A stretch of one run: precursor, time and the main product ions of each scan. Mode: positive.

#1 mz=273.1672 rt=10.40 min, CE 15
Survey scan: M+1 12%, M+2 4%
106.0666/46|117.0706/30|160.0864/25|166.9775/31|197.2506/61|198.1265/38|204.7891/57|216.1232/31|246.0415/24|256.0982/33|257.1327/57|273.1689/100

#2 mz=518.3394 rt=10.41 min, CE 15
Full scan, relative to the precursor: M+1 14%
178.9702/32|226.2135/20|230.0075/22|248.1586/15|250.7351/14|297.6797/12|366.8131/19|384.9164/12|419.2601/18|433.3734/13|461.7718/18|472.0020/27|474.4173/28|518.3406/100

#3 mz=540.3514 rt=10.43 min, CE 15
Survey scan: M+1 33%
135.0023/50|177.0863/45|200.8621/36|247.9810/41|256.9661/100|268.8443/45|302.9472/70|337.8493/36|338.9207/64|416.4037/45|430.8269/45|485.3775/66|489.9760/59|540.3506/66

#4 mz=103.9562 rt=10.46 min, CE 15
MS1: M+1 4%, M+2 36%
100.6477/100

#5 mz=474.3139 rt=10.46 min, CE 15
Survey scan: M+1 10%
135.0050/70|145.9314/42|151.9700/40|289.0894/55|349.0498/48|437.2909/100|474.3126/43

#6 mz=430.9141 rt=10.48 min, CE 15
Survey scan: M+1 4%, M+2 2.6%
158.0339/59|158.9653/100|158.9703/45|161.0175/38|182.8931/48|184.8901/52|199.0768/90|226.9453/67|227.0275/59|287.2833/45|311.2976/95|321.0691/50|349.0605/38|404.2673/78

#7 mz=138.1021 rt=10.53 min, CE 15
122.0600/60|131.1664/56|138.1050/100

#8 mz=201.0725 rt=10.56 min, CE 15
105.0449/25|117.0585/100|146.0952/47|159.0945/50|176.1024/36|185.1219/27

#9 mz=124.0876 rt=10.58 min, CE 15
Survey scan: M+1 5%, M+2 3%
108.0567/73|109.0588/58|113.1033/68|116.0735/100|119.1228/58|119.9339/88|124.0889/65

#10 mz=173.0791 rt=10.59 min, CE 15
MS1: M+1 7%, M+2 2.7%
106.0678/23|108.0468/27|117.0704/42|129.0725/40|131.0852/34|144.0827/61|145.0756/24|145.0889/31|148.0912/39|163.8938/100

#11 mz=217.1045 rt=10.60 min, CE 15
115.0560/100|129.0708/51|158.0978/32|217.1013/81|217.1077/26

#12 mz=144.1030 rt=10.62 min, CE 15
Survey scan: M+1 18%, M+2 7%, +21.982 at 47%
144.1039/100

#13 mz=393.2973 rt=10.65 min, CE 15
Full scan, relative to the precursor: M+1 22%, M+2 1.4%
134.9999/3|148.0576/4|182.8969/3|194.0619/4|201.2581/4|206.0037/4|260.1962/3|269.1958/3|344.4102/3|348.3045/8|368.9588/5|383.1862/4|384.9895/5|393.2970/100

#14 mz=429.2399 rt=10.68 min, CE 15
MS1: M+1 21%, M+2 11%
145.0905/90|158.9619/50|158.9675/51|161.0139/65|226.9519/54|235.0926/50|242.0174/40|254.9664/50|290.2801/40|311.2937/73|316.1764/54|333.7329/40|353.1722/100|415.2488/42

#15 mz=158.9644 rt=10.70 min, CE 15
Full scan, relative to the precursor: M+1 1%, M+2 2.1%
100.1124/25|115.0569/51|121.0773/56|133.0638/32|143.0733/100|146.0717/38

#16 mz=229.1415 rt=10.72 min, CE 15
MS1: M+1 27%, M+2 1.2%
119.0588/54|119.9458/45|131.0550/44|132.0778/43|140.1757/91|150.1328/42|157.0612/49|158.0625/92|158.9016/52|168.0527/52|178.2256/74|194.0834/100|214.0704/45|227.1991/63

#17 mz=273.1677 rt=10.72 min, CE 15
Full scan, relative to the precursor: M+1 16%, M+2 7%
105.0707/12|108.0814/23|109.0769/16|115.0198/19|131.0776/17|135.0920/16|145.0799/12|145.8835/14|215.0837/14|230.1027/17|231.1427/12|239.9236/26|258.1696/14|273.1664/100

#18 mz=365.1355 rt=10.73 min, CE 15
155.8102/85|225.1642/80|257.1045/100|309.1258/70|318.2396/80|320.2271/90|357.2852/90|365.1310/75|365.1399/95

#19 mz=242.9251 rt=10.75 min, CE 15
107.0834/41|116.0534/70|129.0662/100|131.0650/57|169.0643/100|171.0834/54|197.1126/84|199.0996/43|214.1564/51

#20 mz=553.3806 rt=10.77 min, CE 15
203.0947/6|242.1801/8|293.2741/6|300.1010/7|361.3856/7|371.8778/7|375.1489/11|379.3922/8|415.9553/6|435.3136/9|435.7908/6|525.2187/8|550.7602/7|553.3796/100

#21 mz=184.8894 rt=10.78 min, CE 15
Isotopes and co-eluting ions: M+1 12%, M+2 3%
118.8482/78|128.0599/87|132.0806/83|149.0903/61|156.0791/100|169.9015/100|170.0868/65

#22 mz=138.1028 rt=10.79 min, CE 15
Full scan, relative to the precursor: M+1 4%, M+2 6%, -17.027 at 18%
103.1196/48|106.0639/100|138.1055/52

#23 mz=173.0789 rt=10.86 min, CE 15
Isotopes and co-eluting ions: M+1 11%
108.0806/65|111.0926/81|119.0747/63|128.0643/90|131.0613/52|132.0702/84|134.0750/100|138.1034/61|142.0527/74|144.0813/74|147.0935/52|148.0849/48|157.0748/84|173.0800/61

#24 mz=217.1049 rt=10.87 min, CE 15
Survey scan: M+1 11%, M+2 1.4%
132.0824/45|173.0973/32|180.6823/58|217.1071/100

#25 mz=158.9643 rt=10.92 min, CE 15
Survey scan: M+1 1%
115.0537/43|144.0788/40|146.9961/38|147.1022/43|157.0906/100

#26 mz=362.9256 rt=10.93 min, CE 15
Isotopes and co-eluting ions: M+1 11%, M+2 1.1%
128.0601/62|133.8845/49|153.0609/100|168.0102/85|185.8871/54|192.1578/46|263.0418/67|265.2692/87|267.1273/74|273.1445/72|280.0938/79|326.1590/49|345.9602/36|351.1641/59

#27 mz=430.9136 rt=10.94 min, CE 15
135.0027/44|158.0295/32|158.9601/100|158.9664/97|166.8790/50|286.1295/32|383.2092/36|393.2903/36|420.8038/80

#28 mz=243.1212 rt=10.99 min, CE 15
144.0944/81|148.1151/48|195.0910/45|201.1372/100|227.1193/74

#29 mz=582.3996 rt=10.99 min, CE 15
107.9678/7|174.9384/6|184.8928/5|200.9549/4|226.9519/4|242.9289/7|245.0522/7|256.8859/6|317.0086/10|474.4796/8|503.3201/5|523.2804/7|578.6253/9|582.4077/100

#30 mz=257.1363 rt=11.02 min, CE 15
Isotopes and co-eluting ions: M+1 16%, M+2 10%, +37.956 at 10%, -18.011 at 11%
102.9377/29|129.0580/41|159.0818/31|175.1012/57|187.1007/41|191.0258/31|195.0822/31|199.0742/33|199.1382/71|201.1155/37|226.1624/37|228.0955/82|240.0962/53|257.1382/100

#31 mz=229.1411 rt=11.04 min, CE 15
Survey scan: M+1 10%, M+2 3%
103.0187/70|103.9135/52|104.0003/100|113.1452/71|135.9562/52|154.0979/56|164.0981/47|170.8629/47|170.8939/97|174.1270/56|188.1503/52|200.2262/47|200.2362/67|209.0746/50

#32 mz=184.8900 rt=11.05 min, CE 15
102.0284/22|126.0914/25|131.0748/100|143.0669/21|144.0790/42|149.0289/51|156.0575/60|167.0743/22|169.0907/32|170.0558/21|173.0988/40|181.2266/20

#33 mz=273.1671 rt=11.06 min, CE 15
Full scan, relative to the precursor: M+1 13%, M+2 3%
117.0731/32|145.0774/47|174.1030/39|176.1465/36|190.1151/44|203.0696/32|245.2036/25|257.1416/32|273.1693/100

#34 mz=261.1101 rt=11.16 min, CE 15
104.0507/44|120.0869/47|121.0927/67|136.1157/53|156.0697/74|163.0979/49|174.1319/60|178.1400/37|187.1137/70|234.1475/100|244.1534/47|248.0918/40|248.1172/47

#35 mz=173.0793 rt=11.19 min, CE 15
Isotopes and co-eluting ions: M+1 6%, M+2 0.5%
105.0718/77|106.0644/53|116.0523/100|119.0604/42|130.0636/43|141.1743/47|143.0718/37|145.0767/47|145.0891/54|150.0643/75|159.0932/81|160.1090/79|162.0908/35

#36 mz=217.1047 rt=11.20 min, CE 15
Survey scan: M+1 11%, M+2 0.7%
107.1343/48|119.0604/57|131.0742/80|132.0706/97|155.0823/73|174.1299/70|202.1250/100|202.1630/45

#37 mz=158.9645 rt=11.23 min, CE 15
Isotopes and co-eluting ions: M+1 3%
103.9495/47|106.1345/69|109.0358/40|116.0148/84|117.0595/98|119.0851/33|122.0831/64|123.9899/51|124.1012/69|130.9499/62|131.8269/98|142.0660/100|142.1644/71|145.0853/40

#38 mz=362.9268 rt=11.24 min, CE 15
141.9861/100|190.0970/21|197.9281/26|202.2280/52|227.1333/25|260.2004/16|266.8377/20|279.1583/24|321.2042/23|323.1858/21|329.1349/21|340.2792/55|347.9447/35|348.1772/20

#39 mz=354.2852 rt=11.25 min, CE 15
146.0187/79|150.0551/100|258.1837/71|268.1549/50|296.3324/93|314.1443/57|325.9803/50|334.4138/79|352.7474/57

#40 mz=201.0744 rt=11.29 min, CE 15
122.0736/47|147.0787/47|148.0939/66|155.0641/100|157.0909/59|158.0989/50

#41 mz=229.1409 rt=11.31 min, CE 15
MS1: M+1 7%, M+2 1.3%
106.0668/60|127.8943/55|146.0849/65|163.8883/43|163.9162/46|173.0529/78|183.1320/75|187.1100/71|191.8217/46|192.0614/100|209.8054/55|220.8122/49|224.8688/48|229.1372/60

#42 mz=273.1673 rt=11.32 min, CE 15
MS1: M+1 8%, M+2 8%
108.0817/31|126.8411/26|141.0615/40|149.1146/34|158.0943/43|176.1431/47|180.0837/38|198.1296/29|198.9826/35|203.0584/85|220.2150/49|223.2533/32|230.1397/29|273.1700/100

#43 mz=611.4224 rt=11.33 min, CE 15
147.0717/7|216.1267/5|221.0852/7|265.0201/5|267.0017/4|270.9802/9|356.0729/13|410.8613/5|437.8350/4|524.1710/5|541.2664/6|592.1155/8|594.7033/5|611.4218/100

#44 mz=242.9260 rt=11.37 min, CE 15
107.1046/69|121.9574/52|122.0624/45|129.1455/58|137.0920/74|143.1557/87|160.8991/65|168.8103/94|173.7881/73|193.9566/45|211.8375/56|227.0264/76|227.7836/60|230.7886/100

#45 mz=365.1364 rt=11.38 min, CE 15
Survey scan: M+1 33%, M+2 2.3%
127.9174/100|142.8929/45|162.9524/91|217.1029/57|217.7878/49|228.1032/57|229.1865/74|299.1193/86|330.7547/91|343.7976/69|365.1318/54

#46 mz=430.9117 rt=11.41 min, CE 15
158.0309/40|158.9651/100|226.9574/38|229.0761/38|243.0641/58|262.0011/40|387.3473/65|401.7094/35|428.8575/55

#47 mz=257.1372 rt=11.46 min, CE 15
136.0890/37|137.0788/29|168.0837/63|171.0943/55|173.1091/100|219.1284/37|243.1931/71|257.1382/88

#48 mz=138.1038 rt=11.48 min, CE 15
119.8352/79|123.0898/100|138.1021/53

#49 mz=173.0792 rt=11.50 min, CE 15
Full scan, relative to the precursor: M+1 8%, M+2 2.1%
105.0696/72|123.8867/54|126.0301/64|128.0575/76|130.0670/54|131.0748/85|136.0837/74|139.8936/100|142.9687/82|145.0859/87|146.8868/67|152.9985/74|162.0780/54|163.1952/59

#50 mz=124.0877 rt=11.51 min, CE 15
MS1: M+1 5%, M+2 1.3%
124.0900/100

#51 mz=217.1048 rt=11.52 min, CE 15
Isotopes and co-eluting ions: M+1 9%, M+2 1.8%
120.0680/38|130.0686/36|132.0653/54|136.0890/28|146.0821/51|147.0757/20|150.0686/35|160.0868/38|175.9923/30|187.0839/28|209.8527/38|213.9874/35|217.1015/100

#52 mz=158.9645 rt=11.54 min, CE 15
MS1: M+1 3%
115.0504/45|116.0616/57|117.0600/64|147.0802/100|156.0869/52

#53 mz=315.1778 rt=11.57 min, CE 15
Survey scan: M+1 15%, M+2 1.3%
108.0829/43|148.8296/42|168.8394/64|216.9291/100|219.1931/66|229.9721/38|246.0500/75|250.9117/42|281.1591/51|293.1622/36

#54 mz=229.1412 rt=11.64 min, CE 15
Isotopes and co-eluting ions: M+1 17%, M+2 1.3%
115.0408/66|117.8610/100|121.9466/64|131.8528/78|134.9162/79|138.1124/49|147.0540/70|155.8931/58|174.1274/92|183.0462/64|188.1703/49|191.7789/51|202.8425/79|229.1402/96

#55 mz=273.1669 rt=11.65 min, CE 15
106.0667/35|148.1125/29|155.0735/52|158.0580/30|178.1648/39|180.0754/34|188.1341/34|224.1469/84|232.1574/30|253.3115/41|256.1627/30|258.3183/100|261.1554/36|273.1686/78

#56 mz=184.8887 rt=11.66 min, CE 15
120.0947/40|138.1415/100|138.1596/77|143.0767/38|146.0944/52|147.0907/38|148.0753/50|148.1003/60|148.1098/62|160.0532/52|170.0960/48|171.0783/62

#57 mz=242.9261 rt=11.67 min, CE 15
113.9361/34|124.0885/100|126.0555/34|131.0721/42|141.0575/38|142.0522/32|148.0914/58|158.0996/32|160.0857/36|165.1118/32|170.0986/36|173.1080/64|175.1221/76|229.1844/66

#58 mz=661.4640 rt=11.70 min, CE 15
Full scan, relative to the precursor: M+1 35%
153.0516/61|164.9167/49|247.9485/92|315.3197/46|344.8524/43|351.1538/65|405.2288/61|469.3424/46|532.3791/45|563.4443/42|589.6185/64|629.5932/88|636.8260/53|661.4642/100

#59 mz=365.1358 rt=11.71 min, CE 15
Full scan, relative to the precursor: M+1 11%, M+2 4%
105.9443/12|126.9740/16|157.8405/12|175.8212/17|184.1603/12|226.1169/27|231.9908/29|258.9054/12|327.0743/12|347.1699/16|365.1400/100

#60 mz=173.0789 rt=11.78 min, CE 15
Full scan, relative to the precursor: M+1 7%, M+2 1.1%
103.0544/31|120.0783/64|120.8604/39|135.0938/40|142.0676/46|144.0821/31|145.0079/100|145.0860/73|146.0984/52|149.0464/83|149.8971/56|158.0967/38|160.0966/37|161.1441/71

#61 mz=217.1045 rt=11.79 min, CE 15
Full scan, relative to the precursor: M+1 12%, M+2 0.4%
135.1064/77|148.1150/100|149.1067/57|175.0612/57|201.0693/43

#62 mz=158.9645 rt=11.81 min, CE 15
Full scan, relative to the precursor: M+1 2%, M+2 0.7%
118.0608/100|134.0970/75|143.0743/58

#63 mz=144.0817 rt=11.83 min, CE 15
103.9554/100|107.0766/39|112.9765/61|120.1545/45|132.0589/58|140.1483/42

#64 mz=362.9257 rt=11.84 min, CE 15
120.1244/39|128.9576/73|134.0990/100|142.9416/54|192.8829/68|198.1975/51|222.0859/51|237.7996/39|284.0211/76|290.1859/41|306.9940/88|316.2538/44|348.0911/71|360.6828/95

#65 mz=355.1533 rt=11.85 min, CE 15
103.0774/54|117.0584/99|165.9984/58|205.0083/64|239.0677/85|286.8900/96|309.1638/54|328.6971/100|340.2456/54

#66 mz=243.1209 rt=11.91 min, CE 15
124.0881/68|133.0541/57|148.0838/100|159.0876/40|168.0802/38|185.8883/35|186.1283/73|191.0252/45|195.0910/80|201.1015/45|202.1240/38|204.0881/38|227.0818/40|240.0691/53

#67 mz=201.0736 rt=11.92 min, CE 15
153.5638/72|157.0910/69|161.0964/72|188.1214/100

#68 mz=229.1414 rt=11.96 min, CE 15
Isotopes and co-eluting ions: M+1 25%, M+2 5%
104.9884/42|145.0112/52|157.0884/52|163.0889/42|173.0832/52|174.1278/90|175.7980/65|181.9572/36|199.7622/48|203.0697/55|205.1447/49|218.2086/54|220.9974/51|229.1412/100

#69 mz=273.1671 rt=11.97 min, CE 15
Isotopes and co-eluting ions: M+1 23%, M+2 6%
149.0762/28|162.1042/30|171.0337/21|176.1429/51|186.0895/31|198.1185/41|207.1732/38|208.9967/21|233.8622/75|242.1522/21|273.1644/100

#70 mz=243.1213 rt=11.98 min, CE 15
117.0561/52|132.0805/88|147.9953/96|157.0862/78|159.0927/47|165.1117/56|168.9560/50|169.0894/100|189.1131/69|202.1209/52|204.1455/78|240.8541/66

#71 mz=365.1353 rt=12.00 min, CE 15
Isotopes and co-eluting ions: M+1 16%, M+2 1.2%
195.9916/44|259.0573/40|285.3065/46|296.9157/35|301.0994/33|327.9621/56|365.1386/100

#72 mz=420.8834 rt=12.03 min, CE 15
125.1650/51|141.8913/78|187.1674/92|194.8526/51|222.8070/100|228.2476/46|230.8419/76|286.2155/49|331.1718/51|337.2285/62|342.7516/70|347.9670/81|396.1238/68|404.0930/78

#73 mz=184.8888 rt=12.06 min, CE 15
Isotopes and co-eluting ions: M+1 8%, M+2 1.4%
117.0585/62|146.0821/47|159.0947/59|167.9612/62|171.0934/44|172.0853/100|173.0972/53

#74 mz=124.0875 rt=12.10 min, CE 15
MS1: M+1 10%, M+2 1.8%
101.0728/14|104.0172/18|105.0761/22|114.1376/17|115.0098/19|118.9964/26|121.9996/15|124.0847/15|124.0905/100

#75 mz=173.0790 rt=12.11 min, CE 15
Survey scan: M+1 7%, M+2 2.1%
104.1254/29|108.8589/31|132.0794/100|133.0633/46|136.0764/46|139.8614/27|150.0557/27|157.0425/34|158.0964/44|161.1229/27

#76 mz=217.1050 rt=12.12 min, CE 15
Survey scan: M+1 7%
128.0623/58|128.0673/40|136.0991/42|139.0117/50|144.0797/100|147.0926/40|159.0962/35|163.1366/50|164.1168/50|172.1151/35|196.2327/75|200.0995/31

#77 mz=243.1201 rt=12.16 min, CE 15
124.0882/46|134.9724/59|161.9477/51|177.1117/62|188.0745/43|191.0413/43|195.8426/43|196.9774/52|202.7664/100|206.1051/49|217.0515/43|230.1203/56|238.2507/62|239.0350/46

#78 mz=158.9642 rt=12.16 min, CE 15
104.0500/61|105.0706/42|116.0638/100|118.0380/45|128.0614/52|133.0842/85|135.1104/48|135.1729/97|143.0757/88|151.9296/94

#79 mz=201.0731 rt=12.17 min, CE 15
118.0656/42|131.0624/30|132.0342/40|132.0828/100|146.0975/49

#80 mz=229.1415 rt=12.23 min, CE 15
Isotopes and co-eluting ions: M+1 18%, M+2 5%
100.9842/38|106.0665/82|108.0377/51|142.9005/43|144.8327/42|148.0879/72|168.8778/40|169.1294/51|172.0625/37|177.9118/49|187.1869/66|215.0802/55|219.1635/100|220.7561/45

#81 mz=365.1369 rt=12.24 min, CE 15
125.1581/45|131.9598/35|153.0090/44|177.1166/35|190.9493/36|221.8804/42|265.1184/36|283.9189/45|293.2383/40|294.1055/100|313.1404/42|322.9265/40|341.9088/38|365.1375/90

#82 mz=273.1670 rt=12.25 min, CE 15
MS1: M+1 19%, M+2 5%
133.0769/86|148.0858/74|148.0965/49|163.1045/97|175.0956/42|190.1604/61|195.9681/72|196.0892/58|201.0504/78|232.1419/94|246.1004/47|246.1336/100|256.0724/53|258.1818/56

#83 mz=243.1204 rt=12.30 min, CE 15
105.0726/82|107.0615/51|124.0836/100|124.0890/94|162.0808/39|163.1004/37|183.1034/72|188.1165/35|201.0482/74|201.0767/53|205.1223/33|213.1242/80|215.1221/33|223.1965/49

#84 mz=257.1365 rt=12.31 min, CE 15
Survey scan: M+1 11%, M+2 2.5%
108.1248/64|119.0622/79|171.0434/61|187.0985/75|195.0143/100|225.1134/50

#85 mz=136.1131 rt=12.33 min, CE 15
121.0898/100

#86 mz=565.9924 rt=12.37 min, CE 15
150.9774/31|158.9627/100|200.8661/24|240.8555/55|295.9438/48|331.3487/28|390.6557/49|421.6938/58|468.4194/39|476.3142/40|481.1101/36|536.6387/87|537.6494/93|565.9919/91

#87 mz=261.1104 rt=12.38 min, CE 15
143.0852/100|145.0658/50|164.1100/76|165.1254/39|177.1524/47|178.1319/42|203.0924/58|220.1327/79|233.0723/92|245.1550/74|249.1372/58

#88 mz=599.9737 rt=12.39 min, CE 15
107.9703/40|201.0371/31|228.9564/24|245.8742/30|257.2989/67|351.1156/42|355.0828/37|467.1952/30|480.4322/33|483.7961/39|524.3061/33|571.8302/27|599.9668/77|599.9779/100

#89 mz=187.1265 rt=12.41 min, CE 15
133.0895/45|136.0892/26|143.0725/85|147.0892/21|148.0836/24|148.0875/100|159.0629/19|162.0566/25|162.0817/67|170.0701/26|171.0910/21|172.0808/23|173.0824/37|174.0670/21

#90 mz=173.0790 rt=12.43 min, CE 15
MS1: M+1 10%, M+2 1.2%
108.1339/100|119.0604/42|121.9296/31|131.0725/49|134.0973/46|135.0939/29|143.0609/25|165.9382/29

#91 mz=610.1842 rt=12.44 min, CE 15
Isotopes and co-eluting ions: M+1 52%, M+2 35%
147.0661/25|149.0458/15|221.0852/43|266.9997/91|268.9988/24|281.0450/13|281.0528/43|282.0514/17|283.0461/14|355.0695/100|356.0734/39|357.0660/29|400.9852/17|523.5256/10

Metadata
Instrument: Waters SYNAPT G2-S
